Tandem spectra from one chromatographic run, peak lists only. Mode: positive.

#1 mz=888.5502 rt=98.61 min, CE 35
537.4478 3
549.3116 8
550.4528 52
578.4376 2
582.4974 5
608.4091 2
609.5585 32
610.3674 100
856.6417 4
860.7161 20

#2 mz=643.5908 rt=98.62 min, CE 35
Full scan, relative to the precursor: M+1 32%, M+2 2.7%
243.0904 2
346.2352 3
415.4702 2
419.3895 4
435.8976 4
459.3330 5
523.0851 5
528.3138 2
570.5496 5
587.5636 3
595.5546 3
600.2360 3
614.9153 3
625.7475 7
627.2475 100

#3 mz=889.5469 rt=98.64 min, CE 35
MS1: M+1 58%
550.4548 8
551.4033 50
579.3425 3
583.4735 4
609.5594 3
610.5444 29
611.3688 100
860.9090 4
861.8018 19

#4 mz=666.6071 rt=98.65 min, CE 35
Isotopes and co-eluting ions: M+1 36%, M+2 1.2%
287.0595 9
411.4489 8
429.6849 11
434.6650 10
457.5248 8
491.4011 8
513.5717 7
515.5300 7
535.3709 10
567.7884 9
571.3005 8
600.3807 10
607.4520 15
626.3293 13
630.4708 10
631.5052 20
632.3176 24
637.2911 8
639.5674 32
649.0814 21
649.7172 100
650.5793 17

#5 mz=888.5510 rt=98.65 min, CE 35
537.3901 5
538.3787 2
549.6011 10
550.4296 47
566.2387 3
578.3950 3
582.3760 4
609.5707 28
610.3633 100
856.5938 3
860.7757 18

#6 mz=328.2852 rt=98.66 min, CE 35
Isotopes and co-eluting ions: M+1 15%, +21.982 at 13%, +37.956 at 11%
131.0560 2
214.1825 3
228.1102 5
249.1700 6
250.2715 6
268.2235 5
282.3154 100
292.3448 2
299.9970 3
309.2306 20
310.2068 67

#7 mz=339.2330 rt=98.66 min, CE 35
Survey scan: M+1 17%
149.1701 13
151.0412 33
189.1473 53
191.1176 17
201.1053 23
203.1316 43
215.1687 27
217.1755 27
229.1656 100
231.1343 14
241.1602 65
243.2111 18
245.1876 24
255.2256 51
257.1772 21
269.2888 79
283.1862 95
297.3658 32
303.3224 26
311.2498 13
320.7454 18
321.3860 69

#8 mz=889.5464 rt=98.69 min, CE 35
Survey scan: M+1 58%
550.3120 7
551.3749 47
579.4547 3
583.5595 3
610.2898 21
611.3441 100
860.8210 3
861.6793 18

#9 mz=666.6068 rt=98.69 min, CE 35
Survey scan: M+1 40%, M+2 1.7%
236.9724 6
311.6741 12
370.1274 5
378.7292 5
391.3343 7
409.3286 6
478.3694 8
514.0740 8
576.4194 8
591.6200 16
605.8204 6
607.3163 10
610.7160 13
617.3239 10
620.3655 6
622.2593 15
623.4553 6
630.3812 12
632.5970 9
638.5691 6
648.5807 100
657.5042 6

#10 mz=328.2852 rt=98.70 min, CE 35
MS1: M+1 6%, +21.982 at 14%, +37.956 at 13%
118.0514 4
130.9219 2
154.9637 3
213.1920 3
226.8779 3
228.2242 3
249.2575 7
250.2601 8
282.2541 100
286.2359 10
309.2568 34
310.2839 73

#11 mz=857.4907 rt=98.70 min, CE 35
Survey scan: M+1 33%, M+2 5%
357.1137 4
505.4879 3
577.3644 10
580.2298 7
595.2352 11
595.9337 3
601.2753 21
615.2878 5
619.3946 27
631.3240 100
641.4766 7
659.4559 3
702.3755 6
717.6367 4
742.2419 3
753.4527 3
793.7330 7
800.7776 3
821.7286 5
825.4796 7
838.4217 7
839.4416 16

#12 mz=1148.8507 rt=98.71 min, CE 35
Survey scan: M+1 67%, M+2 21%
560.3934 54
804.7135 40
851.2557 69
875.3043 59
944.5326 31
978.2931 23
1089.0726 42
1092.3704 21
1113.2334 70
1114.0527 100

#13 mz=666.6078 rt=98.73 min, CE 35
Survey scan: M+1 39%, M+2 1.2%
214.1380 8
391.4712 9
421.3113 14
448.4716 9
460.1443 7
526.8930 7
560.0363 7
575.6345 9
577.2376 8
579.3644 17
582.4217 11
599.6043 21
606.3815 17
607.6105 16
617.2229 23
622.7158 14
623.9798 7
630.6274 18
634.4450 26
648.4501 100
649.8898 15
657.6666 11

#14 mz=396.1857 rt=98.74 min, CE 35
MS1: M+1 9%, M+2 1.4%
174.0243 6
180.0993 2
226.0513 75
244.1789 3
350.3135 22
378.1268 100

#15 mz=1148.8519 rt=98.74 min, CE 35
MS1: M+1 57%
503.5793 42
569.0804 40
783.6370 30
789.4649 36
797.1656 46
801.8841 27
851.6088 70
875.6194 100
879.6425 30
891.5227 36
905.0537 58
924.9980 36
939.4795 37
1112.3910 27
1113.5994 70
1114.2050 39
1129.1161 33

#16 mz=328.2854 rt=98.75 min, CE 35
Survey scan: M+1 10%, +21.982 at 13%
118.0346 5
141.0972 2
154.9706 2
213.0350 5
214.0756 2
227.2799 4
249.2817 6
250.2713 8
268.2028 2
281.1930 3
282.3182 100
291.2606 3
299.3481 2
300.2859 3
309.2528 24
310.2844 79

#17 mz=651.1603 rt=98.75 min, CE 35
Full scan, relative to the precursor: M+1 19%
271.1768 100
403.1805 2
433.2659 5
475.3466 2
519.1448 65
565.1260 5
632.4100 9
633.4335 6

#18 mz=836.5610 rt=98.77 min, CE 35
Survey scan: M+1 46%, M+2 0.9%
263.2223 3
313.3836 100
319.3156 3
331.1395 6
337.4077 38
465.4105 5
471.2863 3
539.4028 85
563.3832 29
573.2538 2
575.6396 75
593.3079 3
609.8425 4
783.4397 2
801.5600 18
818.3016 8
819.4119 13

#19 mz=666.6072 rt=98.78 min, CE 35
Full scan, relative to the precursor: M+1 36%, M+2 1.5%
207.1885 8
319.2437 13
329.0201 9
376.3004 9
398.0905 12
413.2115 19
494.2866 7
496.4453 19
537.4241 8
540.8559 17
564.1840 10
588.6396 7
606.0790 30
617.1516 9
620.2692 32
622.9192 9
630.4753 9
635.1002 10
639.7785 11
648.5544 100
649.3920 35
650.1680 9

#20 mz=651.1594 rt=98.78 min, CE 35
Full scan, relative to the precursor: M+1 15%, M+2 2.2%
271.0534 100
403.2087 4
433.1083 7
475.2466 4
509.4622 2
518.6133 2
519.2428 64
565.1938 6
632.5886 8
633.5458 3

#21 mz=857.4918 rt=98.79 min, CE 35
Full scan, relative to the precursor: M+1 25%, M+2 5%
270.9930 4
435.3191 4
577.3150 21
594.9980 7
596.2439 3
601.1683 36
611.5528 4
619.3659 37
631.4327 100
676.5806 4
715.3978 3
727.2230 4
729.7010 4
738.0402 5
777.4648 4
782.4658 4
783.4149 3
797.7741 4
803.4185 5
838.3436 9
839.5817 25
840.1933 3

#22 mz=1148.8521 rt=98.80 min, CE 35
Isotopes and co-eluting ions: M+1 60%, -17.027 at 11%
337.1666 20
566.8512 36
575.7311 44
719.4119 30
799.5836 18
801.8228 52
857.6946 18
887.8169 60
965.5492 24
1087.8315 26
1089.0605 36
1095.6747 66
1113.2412 100

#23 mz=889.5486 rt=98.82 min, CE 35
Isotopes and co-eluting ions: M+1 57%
551.3535 42
552.3647 10
579.4435 3
583.4270 3
611.3025 100
612.3255 21
861.7081 16
862.6875 6

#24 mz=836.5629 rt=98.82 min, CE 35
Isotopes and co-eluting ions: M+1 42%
263.0353 4
313.3697 98
337.3884 38
465.2292 12
539.3071 100
563.3405 25
575.6316 88
593.3781 4
610.3881 6
800.5016 3
801.5001 23
817.3215 5
818.6086 8
819.3233 9

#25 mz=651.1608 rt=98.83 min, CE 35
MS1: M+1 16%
271.0645 100
433.1025 4
509.3741 2
519.1483 60
565.2090 5
632.4951 6
633.4082 6

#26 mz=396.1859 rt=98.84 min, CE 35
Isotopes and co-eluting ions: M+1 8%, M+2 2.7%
174.1132 4
226.0845 67
350.3135 16
378.0515 100
378.7140 3

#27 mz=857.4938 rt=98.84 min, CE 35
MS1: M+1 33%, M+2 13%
311.2194 5
488.2280 4
490.2819 3
521.2051 4
577.2329 15
595.4671 8
601.3092 26
619.2946 17
631.4107 100
659.7513 4
685.5737 3
719.8289 2
739.8047 3
788.9830 3
795.7513 7
798.7499 3
803.9695 5
839.3227 20

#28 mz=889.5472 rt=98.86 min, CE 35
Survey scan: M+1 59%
551.3758 44
552.3474 11
579.3566 3
583.3816 3
610.4187 7
611.3516 100
612.3420 24
861.7159 16
862.6763 7

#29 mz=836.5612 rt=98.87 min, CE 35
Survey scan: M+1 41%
331.3023 3
337.3488 56
465.2821 12
539.3267 100
563.3922 30
575.5880 84
591.6740 3
593.6546 6
610.3892 5
660.2896 2
706.5187 3
747.6382 4
784.0319 4
801.5075 36
817.6899 12
818.5975 4
819.3199 13

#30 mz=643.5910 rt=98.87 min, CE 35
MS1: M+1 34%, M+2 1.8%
247.1683 4
335.6819 25
339.4172 4
340.4197 4
372.1215 7
409.2664 5
409.9731 10
425.8616 6
445.8468 10
447.4412 6
458.3763 6
473.0068 4
479.3150 4
481.9729 4
499.2010 6
591.4523 6
597.4344 12
602.4588 5
611.5195 17
612.2755 18
625.3986 100
626.5222 18

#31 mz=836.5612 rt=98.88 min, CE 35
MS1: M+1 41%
263.2960 3
313.3114 100
314.3533 6
331.1663 4
337.3814 40
355.3788 2
465.3735 5
539.3233 73
540.5234 4
563.3913 25
564.3640 3
575.4874 58
576.5992 5
593.4655 2
783.5807 3
801.5582 13
802.4339 8
819.4349 10

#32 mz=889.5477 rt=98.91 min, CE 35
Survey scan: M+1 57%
551.3514 40
552.4163 9
579.3448 3
583.4185 3
611.3303 100
612.3480 19
861.7074 15
862.6631 6

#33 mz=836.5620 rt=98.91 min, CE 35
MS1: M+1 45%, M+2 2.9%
263.2455 3
313.2642 100
314.3429 6
331.3062 3
337.3727 40
465.2778 7
539.3956 81
540.4936 4
563.3291 22
564.2142 2
575.5761 53
576.5244 11
593.5556 5
801.3657 18
818.7077 3
819.5006 5

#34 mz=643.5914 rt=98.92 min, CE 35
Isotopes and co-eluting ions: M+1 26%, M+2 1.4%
208.0436 7
320.8366 7
337.9198 6
357.3109 9
417.2587 6
441.0143 12
446.0444 8
455.3329 5
463.5375 6
468.3475 5
475.4857 6
487.2400 9
523.3430 6
539.3868 18
554.9681 5
565.1994 7
588.4905 6
596.7910 15
597.6224 20
612.1774 7
624.4101 10
625.5184 100

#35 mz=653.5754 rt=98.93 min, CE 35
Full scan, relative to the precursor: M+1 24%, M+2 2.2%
200.9410 7
215.0044 9
229.0400 10
271.1336 13
271.9648 7
273.0556 21
341.2997 14
355.3052 7
383.3718 56
387.3323 6
389.3236 13
401.3094 13
406.7592 8
520.9859 24
565.6603 7
575.3546 9
593.3544 100
594.3486 36
599.7675 7
625.4490 22
635.0397 24
635.6674 57

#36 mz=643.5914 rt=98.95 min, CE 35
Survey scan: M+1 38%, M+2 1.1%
290.9763 13
330.3925 12
335.4066 33
353.2048 18
355.1766 12
372.1425 15
403.0994 13
433.1945 19
445.4916 21
504.6123 13
511.5320 12
539.2089 22
567.4471 23
576.6635 20
585.2741 11
594.3928 11
595.2238 16
597.8561 35
601.7547 11
611.4984 11
625.6187 100
626.6812 40

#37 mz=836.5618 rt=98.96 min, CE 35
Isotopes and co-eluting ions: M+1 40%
263.2545 4
313.3583 100
314.3388 5
331.1551 5
337.2504 40
465.1957 7
539.3853 89
540.5623 2
563.3801 29
564.2360 2
575.5103 72
576.6646 6
593.5627 3
609.9795 2
783.4857 4
801.4630 22
802.3610 5
818.3430 2
819.3306 12
820.3288 3

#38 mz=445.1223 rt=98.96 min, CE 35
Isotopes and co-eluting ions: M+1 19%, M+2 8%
143.9362 4
184.8069 6
191.9873 8
201.1973 7
206.9474 6
248.9289 7
255.1236 6
263.1544 11
272.9396 6
304.1961 5
310.3669 9
340.9917 13
357.2941 4
371.4323 5
377.4142 5
387.2948 9
413.2200 8
415.2662 4
418.3824 5
426.4209 11
427.4319 31
429.1772 100

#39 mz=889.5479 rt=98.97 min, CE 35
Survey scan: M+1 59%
551.3221 25
552.3824 40
553.4005 7
580.4117 2
584.4747 3
611.3664 60
612.3690 100
613.3651 18
862.1137 3
862.7263 22
863.6958 8

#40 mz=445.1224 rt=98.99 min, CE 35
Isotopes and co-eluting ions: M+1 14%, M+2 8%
192.0230 9
219.2380 4
240.1035 3
292.2803 4
315.2990 4
319.1276 4
337.0129 4
341.0367 28
344.3642 4
348.1304 4
353.3555 5
360.1729 5
361.1184 5
369.3344 5
370.4107 13
372.3414 4
389.2747 4
397.3951 5
399.2652 16
417.4883 4
427.4810 41
429.1181 100

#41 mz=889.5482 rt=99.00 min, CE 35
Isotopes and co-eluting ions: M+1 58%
551.3868 30
552.4357 43
553.4248 8
580.3436 3
584.4335 3
610.8257 10
611.5683 69
612.4083 100
613.3631 21
862.7044 29
863.7498 8

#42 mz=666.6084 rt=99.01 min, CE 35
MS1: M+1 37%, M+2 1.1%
287.0862 13
331.1295 12
353.9360 12
389.2855 9
435.1783 9
465.3388 13
499.4683 14
505.5533 10
547.1843 13
567.1292 14
580.1873 11
595.6102 10
605.3799 12
607.3807 28
608.5887 15
620.8298 9
626.0129 11
631.2222 14
635.6323 15
637.5414 14
649.4950 100
650.9877 9

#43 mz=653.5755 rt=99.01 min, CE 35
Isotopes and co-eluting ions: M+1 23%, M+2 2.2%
201.1448 12
215.0962 13
271.2348 15
272.1954 8
273.1660 13
341.3286 7
369.3997 11
383.3714 50
389.0270 8
391.3740 8
401.3833 21
443.4066 6
491.3491 6
521.2188 15
584.8991 9
586.0426 10
593.3957 100
594.3931 25
600.1068 5
614.2049 7
625.3831 20
635.5026 84

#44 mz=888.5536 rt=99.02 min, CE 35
537.3237 5
538.3453 2
549.5214 9
550.3962 47
566.3989 2
578.3687 3
582.3823 4
608.6989 5
609.5550 22
610.3446 100
856.4638 3
860.6990 20

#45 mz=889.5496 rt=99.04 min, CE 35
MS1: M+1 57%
550.6602 11
551.4281 45
579.3976 3
583.5220 4
609.6483 3
610.5632 28
611.3887 100
860.9099 4
861.7154 18

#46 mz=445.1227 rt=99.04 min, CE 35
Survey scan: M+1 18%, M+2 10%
131.0359 4
136.1185 6
154.0257 6
192.0831 6
279.2744 4
288.2717 8
301.1141 7
307.3557 4
310.9906 3
337.8103 7
341.1103 9
347.2066 5
374.2785 5
398.2634 8
401.1551 4
426.4862 6
427.3607 6
429.0441 100

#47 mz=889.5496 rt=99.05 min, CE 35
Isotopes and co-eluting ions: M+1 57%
551.3537 25
552.3383 40
553.3704 7
580.4225 2
584.3683 3
611.2810 59
612.3226 100
613.4157 19
862.6589 23
863.6651 7

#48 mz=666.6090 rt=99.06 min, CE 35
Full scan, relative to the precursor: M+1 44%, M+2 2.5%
287.1943 11
300.7357 10
342.6614 12
351.3875 8
355.3909 6
429.3273 21
456.4782 9
472.3138 6
495.7285 7
509.4544 7
513.2800 10
519.6127 9
521.5809 9
525.4554 9
554.9725 8
579.5025 8
589.5996 6
607.3859 6
631.6455 7
639.7535 11
649.4160 100
650.1578 15

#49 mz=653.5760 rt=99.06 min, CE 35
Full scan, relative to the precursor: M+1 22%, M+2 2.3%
200.9966 14
215.1442 9
229.1620 9
243.0958 7
247.2289 6
271.2081 18
333.2385 8
371.3193 13
383.4669 63
389.1326 19
401.3624 22
403.3604 6
411.1495 5
520.3464 7
521.1379 10
593.3704 100
594.4583 29
599.6086 5
603.5298 5
607.5849 5
625.4404 13
635.4890 85

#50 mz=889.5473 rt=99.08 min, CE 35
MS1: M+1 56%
550.6383 10
551.4294 43
579.4727 3
583.4201 3
610.2764 20
611.3605 100
860.8677 4
861.7219 17

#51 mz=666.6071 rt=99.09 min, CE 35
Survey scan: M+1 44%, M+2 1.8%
267.1349 6
323.2405 7
373.3066 10
385.1997 15
389.1439 9
401.1279 9
407.3517 13
423.3970 7
453.3839 12
523.4676 10
547.0644 14
583.2824 12
599.4667 6
607.3043 38
617.3181 12
621.5530 12
625.4287 8
631.7643 6
635.3611 12
639.6964 17
649.2554 100
649.8830 50

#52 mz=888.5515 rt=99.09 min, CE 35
537.3136 3
549.5391 8
550.3346 50
551.5967 2
578.2828 4
582.4675 4
609.4146 24
610.3448 100
856.6232 2
860.6965 18

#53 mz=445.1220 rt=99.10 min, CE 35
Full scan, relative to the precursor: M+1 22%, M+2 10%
192.8749 12
220.1316 13
221.1734 20
244.9702 13
289.3108 14
328.2604 14
334.1121 10
370.3301 20
381.1425 14
387.3486 39
395.7834 19
406.7900 15
413.3990 42
415.3892 12
417.3808 10
427.4788 100
428.4921 60
430.0938 84

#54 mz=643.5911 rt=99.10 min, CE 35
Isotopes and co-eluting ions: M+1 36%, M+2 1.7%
183.9348 2
223.1658 3
271.2755 2
298.7509 3
327.1962 7
335.2743 3
339.0881 2
373.0361 4
388.1479 4
389.1644 3
413.2134 4
459.3710 6
469.1118 3
516.5007 3
523.1751 37
581.0973 4
583.0135 7
598.1132 5
612.7443 7
616.5524 5
627.1238 100
635.9879 5

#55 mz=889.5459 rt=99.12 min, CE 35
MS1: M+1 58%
550.3364 8
551.3853 52
579.4269 3
583.4848 4
609.6717 3
610.5616 29
611.3679 100
860.8007 4
861.6909 20

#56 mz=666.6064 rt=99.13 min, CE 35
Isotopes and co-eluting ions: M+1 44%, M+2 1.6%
320.2946 19
344.3867 21
371.4183 17
398.1925 17
404.4107 18
512.8990 22
523.1353 21
534.4473 21
548.4692 18
577.8330 21
585.5507 17
590.6160 36
592.4033 19
603.6043 26
610.1668 23
617.5750 24
631.6103 62
632.6893 21
635.4650 22
643.1644 27
648.4737 100
649.3581 48

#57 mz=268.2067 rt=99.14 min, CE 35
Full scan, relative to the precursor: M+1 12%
106.9574 3
129.9762 7
156.0285 3
168.0650 7
169.0051 4
170.1031 7
182.0745 100
183.0596 21
184.0821 16
196.0345 52
197.0559 36
198.1082 12
210.0814 12
211.0909 8
212.1806 3
214.1089 8
224.1334 3
238.1942 6
240.2898 6
252.2349 4
253.2601 3
266.2939 6

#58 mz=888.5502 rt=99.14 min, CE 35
537.3325 3
549.3202 6
550.4425 51
551.6047 2
578.4147 5
582.3994 4
608.6080 2
609.5900 27
610.4542 100
856.7252 3
860.6385 18

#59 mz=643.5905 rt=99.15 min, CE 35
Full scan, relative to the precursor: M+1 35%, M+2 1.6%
346.2764 4
355.2437 2
372.9034 3
384.1506 4
419.1411 3
421.4907 3
446.3414 5
490.1749 4
517.4619 5
523.3251 34
530.6929 7
545.6108 2
576.4417 3
582.6804 3
595.4147 6
598.8477 3
600.0201 4
601.5276 4
609.3433 6
615.4362 2
626.5490 19
627.2397 100

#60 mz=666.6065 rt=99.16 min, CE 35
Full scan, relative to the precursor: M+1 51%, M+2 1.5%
287.1275 25
326.2768 21
337.0629 25
400.4378 20
414.8739 14
425.5197 14
442.9854 13
454.4468 13
466.4645 12
469.4570 18
470.4844 25
531.1769 26
542.4156 22
566.1055 24
590.7824 17
599.0565 17
615.3627 13
620.2661 14
621.1534 15
630.8754 87
646.2369 13
648.3580 100

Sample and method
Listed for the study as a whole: Petroselinum crispum, blank sample
Acquired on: LTQ-FT (Thermo Fisher Scientific)
Run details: organism: Petroselinum crispum; tissue: root; treatment: cultivation shelf grown; cultivar: Paramount
Data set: LC-MS analysis of parsley
